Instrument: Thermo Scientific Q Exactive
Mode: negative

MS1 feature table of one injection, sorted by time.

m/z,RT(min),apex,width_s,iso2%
415.091,5.31,4.0e4,13,-
206.034,5.31,3.9e4,19,-
194.022,5.31,3.6e4,12,-
128.999,5.34,3.0e5,27,-
173.004,5.34,2.8e5,12,-
130.996,5.34,2.1e5,26,-
98.967,5.34,1.1e5,95,-
167.836,5.34,6.3e4,30,-
210.034,5.34,5.1e4,15,-
135.895,5.34,4.9e4,18,-
110.899,5.34,4.5e4,54,-
266.078,5.34,3.9e4,22,-
134.894,5.36,3.9e5,21,-
335.125,5.36,3.5e5,23,-
371.101,5.36,2.7e5,18,29
276.978,5.36,2.6e5,15,-
136.891,5.36,1.3e5,21,-
278.975,5.36,1.0e5,15,-
305.114,5.36,9.1e4,23,-
329.922,5.36,8.6e4,24,-
169.833,5.36,5.5e4,25,-
212.031,5.36,4.3e4,17,-
221.053,5.36,4.1e4,24,-
240.054,5.36,3.9e4,21,-
277.978,5.36,3.9e4,15,-
96.970,5.39,2.6e5,83,-
184.061,5.39,1.3e5,24,-
275.981,5.39,6.2e4,18,-
158.125,5.39,5.1e4,32,-
337.071,5.39,5.0e4,26,-
227.023,5.39,4.5e4,21,-
330.919,5.41,3.5e5,21,37
252.054,5.41,1.1e5,38,-
97.965,5.41,5.2e4,26,-
144.035,5.44,1.9e5,54,-
146.032,5.44,1.3e5,75,-
283.084,5.44,6.5e4,36,-
254.052,5.44,3.7e4,33,-
118.001,5.46,1.3e5,70,-
174.964,5.46,4.5e4,74,-
220.971,5.46,4.3e4,60,-
116.004,5.49,1.9e5,56,-
111.020,5.49,6.0e4,18,-
335.090,5.49,4.4e4,15,-
169.007,5.51,9.0e4,107,-
171.004,5.51,8.5e4,109,-
197.958,5.54,3.6e4,80,-
170.051,5.56,1.0e5,113,-
145.041,5.56,7.9e4,44,-
203.034,5.66,8.1e4,45,-
276.057,5.71,4.6e4,106,-
224.007,5.76,1.2e5,89,-
172.048,5.76,7.0e4,114,-
278.054,5.76,6.8e4,100,-
226.004,5.76,6.1e4,81,-
223.054,5.76,5.5e4,110,-
257.068,5.84,1.4e5,14,-
225.051,5.87,5.6e4,111,-
222.010,5.89,9.3e4,100,-
252.039,5.89,4.1e4,107,-
333.109,6.11,8.7e4,63,-
301.107,6.14,1.3e5,33,31
335.125,6.24,1.9e5,31,-
236.033,6.24,5.5e4,28,-
373.098,6.24,3.7e4,35,-
157.998,6.26,3.7e4,47,-
371.101,6.31,1.2e5,31,-
105.989,6.43,4.6e4,139,-
343.498,6.46,4.6e4,77,-
218.935,6.53,4.0e4,13,-
141.029,6.53,3.7e4,29,-
332.153,6.58,5.0e4,43,-
309.171,6.58,4.7e4,49,-
221.154,6.67,1.6e5,37,-
236.105,6.70,2.3e5,40,-
220.147,6.70,5.6e4,36,-
89.035,6.72,6.0e4,44,-
874.671,6.72,4.0e4,26,-
203.042,6.74,1.2e5,30,-
227.087,6.74,1.1e5,21,-
360.120,6.74,7.3e4,36,-
136.040,6.74,5.8e4,44,-
205.039,6.74,4.8e4,20,-
99.009,6.74,4.4e4,30,-
108.045,6.77,1.7e5,33,-
121.053,6.77,6.6e4,36,-
168.137,6.79,1.9e5,7,-
167.998,6.79,1.4e5,9,-
169.064,6.79,7.5e4,36,-
168.135,6.81,1.8e5,24,-
139.059,6.81,6.7e4,27,-
150.114,6.81,6.0e4,37,-
147.012,6.81,5.5e4,23,-
204.136,6.81,3.9e4,36,-
502.318,6.84,4.2e4,16,-
158.126,6.84,3.6e4,50,-
287.612,6.86,7.7e4,9,-
120.045,6.86,4.8e4,41,-
218.933,6.89,1.4e5,26,-
183.041,6.91,5.3e4,36,-
514.660,6.91,4.3e4,14,-
328.168,6.93,7.7e4,49,-
189.036,6.93,7.7e4,46,-
173.004,6.96,2.0e5,6,-
211.036,6.96,8.3e4,31,-
117.038,6.96,6.7e4,36,-
288.619,6.96,5.9e4,9,-
135.048,6.96,5.7e4,36,-
767.335,6.96,5.2e4,16,-
660.662,6.96,3.9e4,16,-
218.053,6.96,3.6e4,49,-
219.140,6.98,1.5e5,21,-
151.062,6.98,7.1e4,53,-
213.017,6.98,6.3e4,44,-
678.996,6.98,4.7e4,40,-
217.030,7.00,5.2e4,50,-
235.181,7.00,3.7e4,17,-
187.039,7.03,2.4e5,61,-
179.035,7.03,1.2e5,13,-
167.997,7.03,1.2e5,20,-
730.667,7.03,4.0e4,11,-
74.024,7.05,2.8e5,43,-
165.055,7.05,1.2e5,9,-
213.052,7.05,1.1e5,33,-
107.050,7.05,5.0e4,17,-
153.059,7.05,4.8e4,33,-
149.998,7.05,3.8e4,14,-
121.032,7.08,2.2e5,38,-
182.057,7.08,8.8e4,43,-
309.088,7.08,5.1e4,7,-
103.022,7.08,4.1e4,28,-
296.617,7.10,2.4e5,10,-
295.609,7.10,2.3e5,7,-
89.043,7.10,1.5e5,37,-
375.114,7.10,6.0e4,30,-
158.871,7.10,5.6e4,33,-
242.078,7.10,5.2e4,46,-
642.995,7.10,3.6e4,18,-
149.024,7.12,2.2e5,51,-
91.030,7.12,1.4e5,7,-
135.020,7.12,1.3e5,7,-
221.139,7.12,5.1e4,33,-
169.833,7.12,4.5e4,27,-
218.934,7.15,1.4e5,30,-
391.070,7.15,1.1e5,11,-
327.181,7.15,1.0e5,7,-
223.038,7.15,5.7e4,40,-
885.548,7.17,3.7e5,6,-
127.897,7.17,2.7e5,16,-
241.030,7.17,1.2e5,10,-
167.035,7.17,8.9e4,23,-
311.104,7.17,8.6e4,7,-
243.046,7.17,7.9e4,10,-
171.102,7.17,7.7e4,11,-
312.088,7.17,7.1e4,7,-
220.929,7.17,4.6e4,44,-
157.087,7.17,4.3e4,14,-
325.008,7.17,4.1e4,48,-
206.082,7.19,3.4e5,6,-
514.284,7.19,3.4e5,7,-
252.054,7.19,3.0e5,8,-
231.077,7.19,2.0e5,4,-
172.040,7.19,1.3e5,13,-
172.088,7.19,1.1e5,8,-
216.078,7.19,9.0e4,7,-
254.051,7.19,8.6e4,7,-
197.072,7.19,6.5e4,6,-
197.040,7.19,5.5e4,7,-
251.115,7.19,4.4e4,7,-
134.866,7.22,2.9e5,13,-
188.035,7.22,2.3e5,6,-
165.078,7.22,2.2e5,13,-
136.863,7.22,1.9e5,18,-
224.165,7.22,1.4e5,13,-
147.066,7.22,1.3e5,14,-
578.301,7.22,1.0e5,6,-
599.491,7.22,8.7e4,33,-
136.862,7.22,8.1e4,17,-
137.083,7.22,6.3e4,10,-
595.497,7.24,1.5e5,28,-
695.665,7.24,8.1e4,27,-
782.007,7.24,6.4e4,33,-
358.480,7.24,5.8e4,23,-
540.497,7.24,5.5e4,28,-
661.994,7.24,4.9e4,13,-
593.500,7.24,4.9e4,30,-
379.490,7.24,4.4e4,24,-
872.009,7.26,9.6e4,24,-
141.973,7.26,8.1e4,28,-
642.995,7.26,8.0e4,23,-
786.002,7.26,7.9e4,27,-
249.978,7.26,7.4e4,20,-
180.946,7.26,7.3e4,33,-
675.667,7.26,7.1e4,16,-
839.504,7.26,6.5e4,27,-
748.335,7.26,5.4e4,13,-
836.009,7.29,3.6e5,26,-
837.340,7.29,2.5e5,26,66
307.974,7.29,1.5e5,27,-
784.336,7.29,1.4e5,28,-
944.011,7.29,1.4e5,26,-
544.491,7.29,1.3e5,26,-
570.992,7.29,1.1e5,13,-
834.012,7.29,1.1e5,26,-
141.030,7.29,1.1e5,16,-
767.335,7.29,1.1e5,24,-
802.670,7.29,1.1e5,26,-
834.677,7.29,1.0e5,17,-
658.000,7.29,9.3e4,16,-
874.672,7.29,8.4e4,26,-
587.329,7.29,8.4e4,7,-
483.320,7.29,7.7e4,24,-
589.326,7.29,7.2e4,23,-
621.000,7.29,7.0e4,36,-
945.341,7.29,7.0e4,28,-
781.009,7.29,6.5e4,23,-
927.674,7.29,6.4e4,27,-
916.511,7.29,6.2e4,16,-
626.991,7.29,6.1e4,17,-
639.001,7.29,5.6e4,18,-
497.991,7.29,5.6e4,16,-
838.005,7.31,3.9e5,27,61
437.486,7.31,3.8e5,24,-
252.973,7.31,3.6e5,28,-
275.481,7.31,2.9e5,26,-
516.991,7.31,2.4e5,24,-
300.984,7.31,2.0e5,26,-
783.005,7.31,2.0e5,26,-
783.671,7.31,1.7e5,24,-
621.999,7.31,1.6e5,27,-
405.992,7.31,1.5e5,26,-
641.664,7.31,1.5e5,23,-
519.986,7.31,1.5e5,27,-
802.004,7.31,1.2e5,16,-
571.991,7.31,9.9e4,33,-
461.658,7.31,9.2e4,13,-
479.325,7.31,9.2e4,27,-
143.028,7.31,8.3e4,10,-
70.965,7.31,7.8e4,10,-
486.495,7.31,7.8e4,24,-
657.334,7.31,7.5e4,23,-
926.343,7.31,7.4e4,28,-
841.999,7.31,6.8e4,26,-
731.000,7.31,6.6e4,26,-
945.510,7.31,6.2e4,11,-
390.987,7.31,6.1e4,19,-
729.003,7.31,6.0e4,21,-
555.321,7.31,5.8e4,30,-
464.486,7.31,4.8e4,17,-
534.324,7.31,4.8e4,19,-
112.914,7.31,3.8e4,11,-
695.998,7.33,4.1e5,26,38
696.664,7.33,3.5e5,26,-
551.993,7.33,2.4e5,24,-
785.002,7.33,2.2e5,26,-
597.494,7.33,2.1e5,30,-
596.496,7.33,1.9e5,26,-
496.327,7.33,1.7e5,24,-
659.331,7.33,1.7e5,11,-
543.492,7.33,1.6e5,27,-
872.675,7.33,1.5e5,20,-
624.995,7.33,1.5e5,28,-
676.999,7.33,1.3e5,26,-
178.949,7.33,1.3e5,31,-
70.927,7.33,1.3e5,16,-
542.494,7.33,1.3e5,27,-
660.663,7.33,1.2e5,24,-
493.485,7.33,1.2e5,24,-
550.662,7.33,1.2e5,26,-
801.338,7.33,1.0e5,23,-
329.981,7.33,9.2e4,27,-
356.483,7.33,9.1e4,26,-
587.994,7.33,9.1e4,23,-
732.000,7.33,9.0e4,28,-
499.323,7.33,8.8e4,21,-
782.340,7.33,8.7e4,26,-
675.002,7.33,8.1e4,27,-
194.976,7.33,8.1e4,31,-
235.049,7.33,7.2e4,10,-
89.942,7.33,6.5e4,27,-
644.327,7.33,6.2e4,20,-
604.332,7.33,6.2e4,19,-
979.345,7.33,6.0e4,26,-
943.511,7.33,5.3e4,8,-
442.659,7.33,5.3e4,17,-
892.006,7.33,5.2e4,17,-
835.509,7.33,5.2e4,21,-
566.999,7.33,5.0e4,11,-
699.326,7.33,4.8e4,20,-
947.006,7.33,4.8e4,16,-
382.984,7.33,4.7e4,20,-
144.914,7.33,4.0e4,11,-
447.318,7.36,1.3e5,26,-
140.922,7.36,1.3e5,16,-
142.918,7.36,1.2e5,16,-
196.973,7.36,9.6e4,28,-
588.660,7.36,9.4e4,24,-
195.888,7.36,9.4e4,18,-
765.338,7.36,9.3e4,20,-
927.009,7.36,9.2e4,23,-
72.923,7.36,9.1e4,16,-
193.893,7.36,7.0e4,30,-
198.970,7.36,5.6e4,24,-
197.884,7.36,4.5e4,18,-
130.059,7.36,4.0e4,50,-
606.328,7.38,1.0e5,24,-
328.983,7.38,7.5e4,27,-
183.999,7.38,6.0e4,138,-
186.077,7.38,5.6e4,6,-
77.015,7.41,3.2e5,43,-
514.661,7.41,1.3e5,24,-
499.989,7.41,9.3e4,23,-
330.980,7.41,8.6e4,27,-
411.317,7.41,8.1e4,23,-
182.002,7.41,6.0e4,41,-
925.011,7.41,5.6e4,27,-
176.952,7.43,1.1e5,31,-
410.652,7.43,1.1e5,21,-
604.996,7.43,8.0e4,26,-
447.984,7.43,7.8e4,21,-
129.940,7.43,7.7e4,26,-
229.956,7.43,5.7e4,26,-
302.981,7.45,3.6e5,26,-
491.488,7.45,3.5e5,27,-
487.494,7.45,2.3e5,26,-
551.328,7.45,2.2e5,24,-
553.324,7.45,1.9e5,24,-
304.978,7.45,1.3e5,26,-
413.980,7.45,1.3e5,26,-
568.995,7.45,1.2e5,26,-
677.665,7.45,1.2e5,24,-
425.657,7.45,1.1e5,20,-
836.507,7.45,1.0e5,13,-
804.000,7.45,9.9e4,16,-
678.997,7.45,9.4e4,27,-
942.014,7.45,9.0e4,21,-
462.324,7.45,9.0e4,27,-
781.673,7.45,8.8e4,26,-
643.661,7.45,8.7e4,20,-
143.970,7.45,8.6e4,26,-
357.481,7.45,8.0e4,20,-
355.484,7.45,7.8e4,17,-
132.954,7.45,6.9e4,47,-
732.665,7.45,6.2e4,20,-
875.337,7.45,6.0e4,31,-
112.999,7.45,5.5e4,39,-
232.924,7.45,4.9e4,26,-
435.489,7.48,3.6e5,26,-
427.654,7.48,3.1e5,26,-
445.987,7.48,2.3e5,26,-
438.485,7.48,2.3e5,26,-
434.491,7.48,2.3e5,26,-
492.486,7.48,2.2e5,26,-
623.996,7.48,2.1e5,28,-
426.322,7.48,2.0e5,26,-
836.675,7.48,1.9e5,27,-
513.995,7.48,1.9e5,26,-
443.990,7.48,1.8e5,23,-
277.478,7.48,1.8e5,24,-
481.322,7.48,1.7e5,21,-
553.991,7.48,1.6e5,23,-
598.493,7.48,1.5e5,33,-
640.998,7.48,1.4e5,24,-
429.651,7.48,1.4e5,11,-
408.655,7.48,1.3e5,21,-
838.505,7.48,1.3e5,24,-
625.993,7.48,1.3e5,27,-
640.333,7.48,1.1e5,23,-
605.662,7.48,1.1e5,23,-
594.499,7.48,1.0e5,24,-
835.010,7.48,1.0e5,27,-
541.495,7.48,9.8e4,26,-
803.335,7.48,9.3e4,24,-
502.318,7.48,8.9e4,27,-
661.328,7.48,8.5e4,24,-
694.999,7.48,8.2e4,27,-
980.010,7.48,7.7e4,21,-
675.668,7.48,7.4e4,19,-
876.002,7.48,7.3e4,27,-
942.679,7.48,5.5e4,21,-
546.488,7.48,5.4e4,26,-
195.890,7.48,5.0e4,11,-
600.490,7.48,4.8e4,23,-
348.997,7.48,4.3e4,14,-
331.919,7.48,4.0e4,11,-
463.487,7.48,3.8e4,10,-
497.659,7.50,4.2e5,27,-
488.492,7.50,4.0e5,26,-
332.478,7.50,3.9e5,28,-
146.967,7.50,3.6e5,28,-
352.989,7.50,2.7e5,27,-
444.656,7.50,2.6e5,24,-
466.983,7.50,2.6e5,27,-
552.659,7.50,2.5e5,24,-
428.319,7.50,2.5e5,26,-
385.482,7.50,2.4e5,26,-
838.671,7.50,2.3e5,26,-
692.670,7.50,2.0e5,26,-
274.483,7.50,2.0e5,24,-
514.993,7.50,1.9e5,24,-
